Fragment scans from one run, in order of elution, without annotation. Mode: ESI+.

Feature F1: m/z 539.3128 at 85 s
86.098	2
104.109	11
125.000	2
240.097	3
319.197	5
337.272	3
443.250	4
455.190	11
479.192	4
502.329	11
509.774	8
526.324	3
537.595	2
539.314	100

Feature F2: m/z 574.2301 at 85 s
135.021	4
147.022	2
165.031	1
176.011	14
184.072	3
204.042	15
211.048	2
228.045	2
304.106	2
322.105	2
323.174	1
353.191	2
368.066	30
574.233	100

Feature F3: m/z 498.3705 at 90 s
86.098	2
124.999	5
126.003	1
127.003	1
184.073	100
185.076	47
186.078	40
478.324	2
480.332	7
480.358	2

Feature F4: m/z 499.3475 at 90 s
60.082	1
104.111	1
125.005	1
127.006	2
184.073	33
185.076	19
186.078	27
187.082	8
314.304	1
315.280	1
481.334	3
481.363	2
497.769	2
499.351	100

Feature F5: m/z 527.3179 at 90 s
104.107	9
162.947	9
184.074	32
195.036	6
203.042	3
240.101	6
426.161	15
431.184	6
478.330	2
486.310	7
502.330	9
510.315	7
525.699	12
527.316	100

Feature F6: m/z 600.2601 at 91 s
59.064	29
104.107	1
390.094	2
459.251	20
479.177	4
518.324	27
600.260	100

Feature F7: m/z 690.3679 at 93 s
104.108	2
184.073	10
478.329	5
496.340	100
690.369	15

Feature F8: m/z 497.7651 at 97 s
60.086	2
86.098	6
104.108	23
105.111	6
125.000	10
166.063	3
184.074	100
185.076	30
258.109	2
313.272	2
314.277	5
420.259	2
479.333	41
495.775	3

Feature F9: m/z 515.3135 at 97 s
86.098	2
104.108	14
162.947	2
184.071	2
240.103	2
313.271	3
316.949	3
419.189	2
431.185	5
478.259	4
478.328	15
485.776	6
513.673	2
515.314	100

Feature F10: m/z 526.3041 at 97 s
104.106	26
162.945	16
184.072	55
186.077	6
203.017	2
206.053	3
262.084	8
264.894	5
496.774	4
518.327	7
526.303	100

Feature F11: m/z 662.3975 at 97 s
184.075	38
496.334	13
565.363	6
602.280	3
662.403	100

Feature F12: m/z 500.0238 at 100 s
104.107	38
184.074	100
185.076	67
186.083	50

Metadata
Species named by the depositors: Homo sapiens/Rattus norvegicus
Method: QTOF positive mode
Project: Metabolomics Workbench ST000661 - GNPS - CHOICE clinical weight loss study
